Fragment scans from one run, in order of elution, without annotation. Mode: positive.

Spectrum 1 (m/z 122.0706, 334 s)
83.898  2 / 83.984  2 / 90.921  2 / 97.902  2 / 98.922  1 / 99.917  2 / 112.940  2 / 113.938  8 / 122.071  100

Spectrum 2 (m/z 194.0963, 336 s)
84.012  11 / 97.962  9 / 99.958  10 / 100.967  9 / 106.975  9 / 114.004  12 / 115.976  10 / 120.970  7 / 130.975  11 / 135.027  23 / 138.984  10 / 139.084  7 / 144.988  8 / 148.878  10 / 150.871  10 / 151.918  11 / 154.944  11 / 157.014  8 / 159.978  12 / 174.972  9 / 176.878  5 / 182.951  9 / 194.098  100

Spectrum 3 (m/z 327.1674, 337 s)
83.018  18 / 97.077  12 / 105.041  9 / 111.090  12 / 119.031  9 / 125.109  12 / 153.068  10 / 156.898  10 / 181.067  10 / 186.082  10 / 194.848  10 / 201.022  9 / 214.115  9 / 215.005  12 / 226.888  12 / 228.079  14 / 228.125  16 / 248.868  10 / 257.954  10 / 258.910  9 / 262.924  15 / 267.045  14 / 268.958  10 / 269.103  9 / 276.003  12 / 284.926  12 / 287.143  12 / 294.114  16 / 297.149  12 / 305.027  9 / 309.226  9 / 309.257  9 / 314.374  9 / 316.874  10 / 325.266  9 / 327.166  100

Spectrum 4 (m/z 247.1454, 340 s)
119.059  7 / 121.078  7 / 124.061  100 / 125.064  6 / 130.864  5 / 132.058  10 / 132.964  4 / 146.986  6 / 148.066  9 / 159.936  6 / 169.972  10 / 176.877  4 / 182.889  6 / 188.946  6 / 192.902  6 / 203.116  4 / 206.081  7 / 206.121  5 / 206.869  6 / 207.912  6 / 224.931  5 / 245.237  11

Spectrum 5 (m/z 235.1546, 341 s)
81.995  3 / 116.938  4 / 159.096  3 / 160.984  4 / 162.979  3 / 169.929  5 / 173.062  6 / 177.076  6 / 178.870  4 / 179.087  18 / 181.091  3 / 183.886  3 / 189.034  3 / 190.092  3 / 191.027  4 / 192.983  4 / 193.914  7 / 193.985  5 / 194.917  4 / 198.894  4 / 211.114  7 / 213.934  3 / 214.000  4 / 219.120  3 / 220.935  5 / 224.879  4 / 230.934  4 / 235.155  100

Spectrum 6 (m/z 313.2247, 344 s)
97.017  5 / 145.935  7 / 151.049  5 / 176.926  5 / 179.125  5 / 188.052  8 / 194.838  5 / 201.058  6 / 216.993  5 / 221.880  6 / 223.044  4 / 248.882  8 / 249.930  5 / 255.072  7 / 257.103  9 / 272.847  4 / 283.154  10 / 297.055  7 / 298.086  8 / 310.872  7 / 313.224  100

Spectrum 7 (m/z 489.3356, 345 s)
80.914  8 / 115.932  5 / 123.096  8 / 139.089  6 / 188.898  5 / 216.970  9 / 220.928  6 / 224.951  8 / 250.822  7 / 253.061  6 / 258.957  7 / 305.187  7 / 307.221  6 / 332.934  8 / 361.868  6 / 365.151  10 / 366.148  9 / 377.232  7 / 383.146  10 / 394.874  8 / 399.107  5 / 401.131  5 / 403.170  6 / 406.001  5 / 406.977  9 / 413.888  8 / 419.172  10 / 429.179  5 / 442.179  6 / 444.477  7 / 445.186  6 / 445.227  6 / 449.367  6 / 451.812  6 / 475.300  6 / 489.334  100

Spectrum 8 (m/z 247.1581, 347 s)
84.930  10 / 98.962  5 / 107.034  12 / 124.063  100 / 125.058  10 / 203.042  9 / 203.067  13 / 204.867  7 / 204.981  9 / 206.116  15 / 210.111  8 / 210.186  4 / 211.238  4 / 230.130  11 / 247.158  16

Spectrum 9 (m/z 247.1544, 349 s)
83.032  10 / 84.931  11 / 114.920  8 / 122.048  10 / 124.062  100 / 130.860  8 / 130.974  7 / 134.968  5 / 141.075  8 / 149.061  7 / 152.870  4 / 164.935  5 / 167.068  5 / 174.873  9 / 176.116  12 / 180.099  8 / 181.031  7 / 185.107  10 / 186.001  9 / 187.128  5 / 187.979  5 / 190.982  7 / 202.112  9 / 203.130  12 / 204.871  8 / 210.149  7 / 217.074  9 / 221.132  11 / 227.062  5 / 228.224  8 / 230.125  9 / 245.069  11 / 247.154  9

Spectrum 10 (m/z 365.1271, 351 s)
95.019  6 / 97.070  5 / 167.021  7 / 175.006  5 / 182.049  5 / 183.044  5 / 188.136  5 / 191.013  9 / 191.844  5 / 193.063  4 / 194.852  6 / 223.020  8 / 226.897  4 / 240.967  6 / 245.106  7 / 251.000  3 / 251.092  3 / 265.957  6 / 266.019  5 / 293.121  4 / 304.873  6 / 307.136  3 / 308.217  4 / 309.168  5 / 321.035  6 / 323.150  5 / 349.194  5 / 349.299  4 / 351.017  11 / 363.142  10 / 363.176  5 / 363.247  6 / 365.130  100

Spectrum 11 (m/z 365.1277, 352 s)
90.945  9 / 111.052  6 / 149.004  9 / 160.881  6 / 180.958  7 / 191.924  7 / 193.009  10 / 198.908  10 / 215.077  5 / 237.864  5 / 249.101  8 / 250.908  10 / 251.072  8 / 262.031  11 / 267.981  6 / 290.781  9 / 290.999  5 / 291.100  6 / 310.957  10 / 315.990  9 / 323.918  14 / 345.877  6 / 346.866  8 / 361.113  8 / 361.180  11 / 363.171  4 / 363.245  11 / 365.127  100

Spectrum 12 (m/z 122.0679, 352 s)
81.906  2 / 82.912  3 / 89.910  3 / 92.026  4 / 99.920  8 / 100.915  3 / 112.939  4 / 113.940  12 / 114.025  2 / 115.874  2 / 122.071  100

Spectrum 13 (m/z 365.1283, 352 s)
97.036  5 / 122.963  7 / 123.052  7 / 124.994  7 / 134.974  4 / 148.056  5 / 150.871  4 / 158.912  5 / 162.895  6 / 163.050  7 / 183.011  4 / 188.901  6 / 192.011  6 / 205.109  4 / 209.185  6 / 226.033  6 / 235.016  9 / 236.113  5 / 236.158  7 / 237.093  12 / 251.002  6 / 266.134  4 / 283.107  6 / 301.001  5 / 307.007  4 / 307.139  5 / 312.917  8 / 320.861  5 / 325.376  6 / 327.025  5 / 327.182  5 / 328.890  6 / 331.209  6 / 345.004  4 / 363.165  6 / 365.125  100

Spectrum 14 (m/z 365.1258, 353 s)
90.951  6 / 99.015  6 / 101.923  4 / 111.090  5 / 139.133  5 / 161.114  7 / 169.004  9 / 175.093  7 / 180.899  4 / 191.011  4 / 203.085  6 / 207.962  6 / 219.020  5 / 226.934  5 / 232.047  6 / 235.931  4 / 250.101  4 / 256.895  4 / 261.135  4 / 262.130  5 / 268.948  6 / 272.835  3 / 281.838  4 / 282.833  6 / 282.911  6 / 317.888  4 / 318.990  6 / 324.129  6 / 328.073  9 / 341.235  6 / 345.221  4 / 352.819  6 / 355.813  5 / 363.160  3 / 363.217  3 / 365.131  100

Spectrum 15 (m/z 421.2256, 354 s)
83.031  5 / 123.015  6 / 146.960  9 / 164.053  8 / 165.069  6 / 216.901  6 / 221.037  6 / 223.099  5 / 232.861  6 / 237.101  6 / 240.892  5 / 257.987  7 / 260.865  5 / 298.903  5 / 321.133  15 / 321.230  6 / 322.135  7 / 339.831  5 / 340.946  12 / 351.146  6 / 359.069  6 / 364.071  5 / 365.193  5 / 367.190  5 / 373.929  6 / 374.833  7 / 377.152  5 / 377.872  5 / 378.701  5 / 383.227  5 / 400.939  5 / 418.502  7 / 419.143  5 / 419.238  5 / 419.296  6 / 421.228  100

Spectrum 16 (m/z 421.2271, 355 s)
90.949  5 / 146.959  13 / 150.039  5 / 152.865  5 / 164.964  5 / 174.868  5 / 179.048  5 / 184.075  5 / 184.971  5 / 193.867  5 / 195.942  5 / 196.863  5 / 203.038  6 / 206.976  6 / 232.044  6 / 240.214  6 / 257.209  7 / 269.860  5 / 271.144  5 / 277.152  7 / 284.972  5 / 291.291  7 / 296.225  5 / 305.875  6 / 321.138  12 / 334.200  5 / 352.349  8 / 356.975  6 / 357.009  5 / 370.935  7 / 379.837  6 / 400.217  7 / 408.488  6 / 419.164  5 / 419.222  6 / 421.227  100

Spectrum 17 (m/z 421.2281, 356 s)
76.972  8 / 99.956  7 / 112.962  8 / 116.060  10 / 146.958  6 / 185.115  8 / 191.905  7 / 192.942  11 / 195.003  10 / 200.960  7 / 227.051  8 / 236.890  9 / 251.071  8 / 271.029  10 / 285.035  7 / 287.828  7 / 295.839  10 / 299.065  7 / 300.216  7 / 321.135  8 / 321.194  8 / 337.988  9 / 344.873  7 / 349.991  8 / 354.875  7 / 365.207  7 / 369.240  7 / 371.893  8 / 377.192  7 / 399.083  7 / 400.482  7 / 403.266  6 / 415.168  8 / 415.203  9 / 419.188  8 / 421.228  100

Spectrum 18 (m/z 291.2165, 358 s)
84.928  16 / 107.939  11 / 147.057  9 / 162.896  9 / 162.909  10 / 164.849  10 / 166.960  12 / 180.912  7 / 183.963  11 / 190.007  7 / 198.031  8 / 208.861  11 / 213.129  11 / 224.915  8 / 229.061  12 / 235.083  8 / 245.145  10 / 251.960  8 / 252.958  9 / 253.249  7 / 262.967  8 / 266.998  11 / 269.124  9 / 271.933  11 / 276.142  9 / 277.069  9 / 289.241  9 / 291.218  100

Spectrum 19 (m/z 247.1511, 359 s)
106.056  8 / 107.033  5 / 116.939  5 / 124.062  100 / 124.104  9 / 125.062  8 / 132.860  10 / 146.985  4 / 148.062  5 / 149.070  12 / 165.093  6 / 176.869  5 / 185.103  5 / 188.998  3 / 189.096  6 / 202.783  4 / 202.981  5 / 203.120  25 / 204.000  5 / 204.871  5 / 204.984  6 / 212.124  3 / 223.003  3 / 224.080  6 / 224.124  7 / 231.121  6 / 234.029  10 / 237.871  4 / 247.150  6

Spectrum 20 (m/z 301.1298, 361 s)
84.928  11 / 98.945  13 / 119.934  14 / 123.091  11 / 136.892  7 / 152.870  8 / 166.965  7 / 171.014  9 / 184.996  12 / 186.808  9 / 199.059  7 / 211.122  9 / 217.023  14 / 217.043  11 / 219.197  8 / 220.921  11 / 230.914  12 / 240.906  9 / 251.896  14 / 252.930  13 / 259.069  9 / 261.962  10 / 267.928  11 / 273.915  14 / 274.924  8 / 277.109  7 / 280.042  10 / 282.272  20 / 283.313  10 / 285.051  5 / 299.151  5 / 299.206  5 / 299.249  5 / 299.329  6 / 299.346  8 / 301.130  100

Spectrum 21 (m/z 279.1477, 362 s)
82.913  7 / 149.001  100 / 150.005  20 / 151.006  9 / 153.107  11 / 160.968  13 / 165.070  8 / 167.010  9 / 196.926  9 / 201.031  5 / 203.015  11 / 205.061  9 / 205.225  6 / 217.839  11 / 223.080  11 / 232.863  9 / 242.907  7 / 252.913  13 / 254.875  11 / 254.942  13 / 255.958  13 / 256.982  13 / 257.051  14 / 259.058  12 / 263.220  14 / 264.983  10 / 273.126  8

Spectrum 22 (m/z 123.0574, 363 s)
79.030  34 / 83.028  82 / 99.919  100 / 111.881  47 / 113.940  96 / 115.920  28 / 121.061  28

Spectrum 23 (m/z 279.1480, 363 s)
82.991  6 / 87.017  7 / 142.100  5 / 149.000  100 / 150.004  17 / 164.892  3 / 166.036  12 / 179.087  6 / 184.927  6 / 187.173  3 / 196.843  5 / 204.839  5 / 206.072  4 / 206.868  5 / 209.060  4 / 210.888  6 / 213.906  4 / 213.952  5 / 219.098  5 / 220.916  4 / 237.053  3 / 250.845  6 / 276.909  6 / 277.158  3 / 279.148  4

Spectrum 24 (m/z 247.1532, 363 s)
100.945  4 / 124.062  100 / 125.066  8 / 125.992  4 / 131.059  6 / 133.944  6 / 143.954  4 / 163.016  5 / 165.092  10 / 169.012  3 / 176.111  7 / 185.105  5 / 190.827  4 / 194.117  6 / 204.984  5 / 206.127  4 / 212.242  6 / 212.938  7 / 214.853  5 / 214.920  4 / 221.134  5

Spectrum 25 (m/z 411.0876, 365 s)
94.991  5 / 107.937  4 / 123.087  4 / 154.942  4 / 156.996  3 / 159.892  6 / 171.101  5 / 188.894  2 / 210.918  5 / 221.057  5 / 224.902  7 / 225.050  3 / 227.189  3 / 228.884  5 / 257.123  4 / 261.029  4 / 271.104  4 / 277.871  4 / 278.960  5 / 290.893  9 / 295.183  3 / 309.151  4 / 320.919  6 / 326.966  5 / 329.288  4 / 340.352  4 / 355.070  4 / 362.078  5 / 371.030  3 / 372.087  3 / 374.857  5 / 387.103  5 / 409.214  3 / 411.088  100

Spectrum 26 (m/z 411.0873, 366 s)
108.967  2 / 135.092  3 / 150.997  2 / 204.872  2 / 207.014  2 / 232.819  2 / 245.952  2 / 269.054  2 / 294.041  2 / 301.133  2 / 303.167  2 / 307.145  2 / 307.208  2 / 309.355  2 / 313.862  2 / 314.849  2 / 317.856  2 / 330.821  2 / 341.027  2 / 355.107  2 / 361.113  2 / 363.221  2 / 365.035  3 / 370.226  2 / 373.986  2 / 375.136  2 / 383.348  2 / 384.807  2 / 388.159  3 / 391.204  2 / 392.976  2 / 407.038  2 / 409.143  3 / 409.177  3 / 409.209  2 / 411.087  100

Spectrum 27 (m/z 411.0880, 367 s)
105.041  7 / 139.082  5 / 164.972  5 / 167.123  7 / 188.899  5 / 205.142  5 / 208.911  11 / 211.087  6 / 225.092  5 / 230.073  8 / 253.126  6 / 253.872  8 / 262.862  6 / 263.190  5 / 292.956  6 / 293.192  5 / 303.943  6 / 305.207  5 / 317.189  6 / 326.785  7 / 337.190  6 / 344.831  7 / 346.013  6 / 349.193  5 / 349.932  5 / 350.309  5 / 364.249  6 / 369.927  5 / 372.796  8 / 372.956  5 / 373.147  5 / 381.931  5 / 394.826  6 / 408.982  8 / 409.210  5 / 411.090  100

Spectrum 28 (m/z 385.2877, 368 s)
83.978  11 / 94.962  9 / 101.031  8 / 123.018  8 / 123.089  7 / 132.899  5 / 132.986  7 / 137.035  8 / 172.096  8 / 172.925  9 / 188.996  7 / 221.101  8 / 221.170  6 / 227.916  9 / 237.065  5 / 248.792  10 / 252.940  9 / 278.758  7 / 285.931  7 / 286.040  6 / 293.982  9 / 304.963  5 / 312.899  11 / 318.742  6 / 319.279  7 / 327.099  7 / 327.880  8 / 335.257  5 / 337.404  7 / 341.237  8 / 343.861  10 / 370.076  6 / 382.791  5 / 383.159  9 / 383.224  16 / 385.287  100

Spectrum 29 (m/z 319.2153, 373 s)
95.058  13 / 132.962  9 / 138.880  10 / 138.981  7 / 166.952  9 / 205.106  9 / 208.929  8 / 209.031  8 / 220.866  7 / 231.122  9 / 247.180  7 / 253.875  7 / 258.900  8 / 259.105  8 / 263.188  7 / 265.028  14 / 270.935  12 / 271.872  6 / 272.922  10 / 272.946  6 / 277.887  10 / 278.841  9 / 281.089  5 / 281.914  9 / 284.080  8 / 299.119  7 / 307.050  11 / 317.199  9 / 319.215  100

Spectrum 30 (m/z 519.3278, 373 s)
99.054  17 / 111.059  16 / 119.059  11 / 136.912  12 / 179.048  16 / 180.912  11 / 191.008  16 / 202.069  13 / 230.931  13 / 234.940  14 / 242.763  16 / 268.964  14 / 269.069  16 / 276.075  18 / 291.211  11 / 294.776  19 / 357.207  14 / 364.982  13 / 374.866  20 / 376.767  12 / 380.155  18 / 383.008  14 / 390.885  13 / 401.227  11 / 409.401  14 / 421.832  16 / 425.710  12 / 444.004  12 / 444.972  13 / 449.155  12 / 453.884  11 / 468.501  15 / 471.977  18 / 500.875  12 / 516.328  11 / 517.365  100

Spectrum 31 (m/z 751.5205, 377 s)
82.918  6 / 99.956  5 / 110.046  7 / 185.113  4 / 226.937  4 / 241.129  6 / 320.084  8 / 338.975  6 / 340.738  8 / 350.033  5 / 373.287  4 / 391.144  5 / 394.744  4 / 431.098  5 / 454.721  5 / 459.253  5 / 465.374  6 / 474.784  4 / 562.124  5 / 564.842  7 / 568.969  5 / 582.712  5 / 587.085  5 / 592.840  7 / 602.405  4 / 652.638  4 / 666.963  4 / 667.839  5 / 686.015  8 / 706.986  6 / 726.022  4 / 732.528  5 / 735.516  5 / 747.575  6 / 749.573  5 / 751.520  100

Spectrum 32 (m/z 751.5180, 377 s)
99.958  4 / 167.922  5 / 240.907  4 / 292.823  3 / 293.017  4 / 294.163  6 / 324.833  4 / 341.155  3 / 378.705  4 / 398.990  5 / 399.216  4 / 420.490  4 / 433.266  4 / 442.996  3 / 454.264  3 / 458.786  4 / 468.756  3 / 471.006  5 / 483.812  3 / 488.202  5 / 507.043  3 / 541.191  4 / 544.810  4 / 562.199  5 / 562.940  4 / 574.692  4 / 603.243  4 / 627.569  4 / 630.933  3 / 685.995  4 / 704.821  4 / 706.913  4 / 712.934  5 / 712.975  4 / 722.067  4 / 751.520  100

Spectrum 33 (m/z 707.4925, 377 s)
141.050  8 / 172.972  9 / 193.034  6 / 206.833  10 / 216.849  6 / 233.064  6 / 254.816  9 / 293.158  6 / 304.903  6 / 322.054  5 / 352.724  5 / 353.185  5 / 356.952  5 / 361.207  8 / 446.844  6 / 455.276  6 / 456.071  7 / 457.075  7 / 475.171  10 / 499.211  6 / 524.274  9 / 537.629  5 / 570.965  7 / 582.058  6 / 608.751  5 / 623.455  7 / 644.012  5 / 645.004  9 / 653.308  5 / 688.305  5 / 689.134  8 / 694.407  8 / 695.313  6 / 704.297  10 / 705.472  5 / 707.500  100

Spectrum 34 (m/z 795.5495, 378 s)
140.048  7 / 170.074  6 / 217.098  4 / 226.948  6 / 239.045  8 / 293.888  5 / 348.786  6 / 351.212  5 / 355.810  6 / 359.985  5 / 367.225  7 / 387.087  6 / 409.911  8 / 416.719  7 / 425.490  4 / 450.004  7 / 466.958  5 / 470.328  7 / 476.310  10 / 528.820  6 / 540.002  4 / 599.883  5 / 615.022  8 / 625.158  6 / 627.468  7 / 668.024  5 / 674.012  6 / 683.382  5 / 705.981  6 / 706.910  4 / 709.091  8 / 711.920  6 / 713.946  5 / 720.995  6 / 791.622  7 / 795.554  100

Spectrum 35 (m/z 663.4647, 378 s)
80.913  4 / 97.034  5 / 123.016  4 / 138.983  4 / 145.028  5 / 194.915  6 / 218.003  3 / 234.038  3 / 267.150  4 / 273.110  3 / 328.843  4 / 329.721  5 / 337.909  3 / 343.192  3 / 355.932  3 / 358.302  4 / 366.862  4 / 376.168  3 / 379.168  5 / 389.134  4 / 407.151  4 / 407.259  4 / 411.365  4 / 422.070  3 / 465.226  4 / 470.926  5 / 510.988  3 / 532.796  5 / 535.470  3 / 575.973  4 / 576.885  3 / 589.023  3 / 625.288  3 / 649.503  5 / 661.449  5 / 663.466  100

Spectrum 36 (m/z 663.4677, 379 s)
95.020  3 / 123.016  2 / 134.916  3 / 141.029  2 / 166.102  2 / 189.106  3 / 216.906  2 / 233.140  3 / 243.020  3 / 252.952  2 / 314.862  3 / 323.125  3 / 329.117  3 / 348.997  3 / 351.097  2 / 353.146  2 / 378.834  3 / 381.140  2 / 382.151  2 / 431.879  3 / 437.221  2 / 466.924  4 / 468.504  4 / 473.124  3 / 501.135  3 / 532.975  2 / 570.780  3 / 582.637  2 / 591.537  3 / 616.524  3 / 621.095  3 / 623.031  3 / 625.047  4 / 643.497  3 / 661.439  3 / 663.465  100

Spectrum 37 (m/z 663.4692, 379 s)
107.935  2 / 153.069  2 / 157.964  2 / 159.957  2 / 171.874  2 / 188.811  2 / 204.056  2 / 213.059  2 / 214.859  2 / 262.083  2 / 344.885  2 / 381.232  2 / 389.804  2 / 411.113  2 / 416.773  2 / 420.789  2 / 432.756  2 / 433.877  2 / 479.826  2 / 479.878  2 / 490.853  2 / 524.798  2 / 536.478  2 / 564.307  2 / 575.732  2 / 576.975  3 / 579.456  2 / 582.966  2 / 587.907  2 / 589.792  2 / 601.892  2 / 622.051  2 / 626.066  2 / 659.992  2 / 661.450  3 / 663.470  100

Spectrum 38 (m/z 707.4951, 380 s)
80.916  7 / 115.934  4 / 158.884  3 / 163.058  5 / 173.950  3 / 209.026  5 / 216.903  3 / 236.014  4 / 244.115  4 / 277.955  3 / 280.871  6 / 290.905  4 / 293.062  4 / 308.793  3 / 367.254  4 / 413.227  4 / 428.991  4 / 435.435  3 / 439.253  4 / 451.007  3 / 482.919  3 / 523.032  3 / 580.940  4 / 610.901  5 / 615.676  4 / 618.851  3 / 627.003  4 / 627.050  3 / 641.034  4 / 645.001  3 / 646.027  3 / 665.984  3 / 671.006  3 / 691.356  4 / 705.519  4 / 707.496  100

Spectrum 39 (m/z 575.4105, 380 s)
150.985  3 / 168.909  4 / 196.081  3 / 203.085  3 / 209.027  8 / 233.135  3 / 244.888  3 / 261.054  4 / 306.832  3 / 326.890  4 / 332.045  4 / 352.855  3 / 353.980  4 / 359.853  4 / 361.130  3 / 372.805  3 / 398.155  3 / 398.779  3 / 399.838  3 / 401.166  3 / 402.854  8 / 407.707  5 / 420.217  3 / 439.820  3 / 452.771  3 / 459.968  4 / 466.477  4 / 487.298  4 / 490.791  4 / 494.748  4 / 514.704  3 / 520.593  4 / 527.053  5 / 532.006  4 / 555.312  4 / 575.411  100

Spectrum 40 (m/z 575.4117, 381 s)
120.062  2 / 165.047  2 / 167.048  2 / 184.941  3 / 194.894  3 / 194.909  3 / 217.864  2 / 245.034  2 / 246.929  2 / 257.150  3 / 271.108  2 / 280.975  2 / 285.835  2 / 308.947  2 / 323.827  2 / 324.889  2 / 345.221  2 / 351.106  2 / 366.292  2 / 390.950  2 / 406.249  3 / 411.365  2 / 416.019  2 / 424.790  3 / 430.971  2 / 446.886  2 / 462.698  2 / 474.758  2 / 474.875  3 / 497.480  4 / 499.036  2 / 531.495  2 / 544.144  3 / 558.048  3 / 573.404  2 / 575.411  100

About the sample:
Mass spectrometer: maXis
Run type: blank
Data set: 20200205 FecalKit LCMS Evaluation
MassIVE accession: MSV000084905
